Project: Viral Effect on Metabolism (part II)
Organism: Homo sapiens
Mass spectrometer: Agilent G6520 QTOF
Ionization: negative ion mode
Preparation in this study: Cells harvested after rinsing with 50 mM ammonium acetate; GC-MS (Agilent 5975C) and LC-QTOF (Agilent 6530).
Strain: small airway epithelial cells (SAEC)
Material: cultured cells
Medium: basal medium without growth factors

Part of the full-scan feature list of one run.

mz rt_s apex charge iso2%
439.114 9 2.0e3 - -
349.143 10 5.2e3 - -
185.028 10 4.7e3 - -
309.172 10 4.6e3 - -
333.165 10 4.6e3 - -
241.087 10 4.4e3 - -
350.127 10 4.3e3 - -
281.136 10 4.3e3 - -
299.256 10 4.2e3 - -
213.059 10 3.9e3 - -
283.137 10 3.3e3 - -
251.131 10 3.0e3 - -
323.107 10 3.0e3 - -
287.222 10 2.6e3 - -
353.196 10 2.6e3 - -
371.116 10 2.3e3 - -
375.197 10 2.2e3 - -
329.225 10 2.2e3 - -
537.197 10 2.2e3 - -
365.253 10 2.1e3 - -
378.164 10 2.0e3 - -
309.278 10 1.6e3 - -
307.171 11 4.2e3 - -
291.158 11 4.0e3 - -
313.235 11 3.8e3 - -
225.185 11 2.9e3 - -
283.190 11 2.9e3 - -
239.202 11 2.9e3 - -
233.155 11 2.2e3 - -
225.220 11 2.0e3 - -
309.176 12 4.0e3 - -
195.044 18 2.3e3 - -
377.187 19 1.6e3 - -
291.101 22 2.7e3 - -
339.032 23 2.0e3 - -
289.074 25 3.6e3 - -
287.048 25 1.8e3 - -
345.089 26 1.8e3 - -
325.034 29 2.4e3 - -
325.030 30 2.2e3 - -
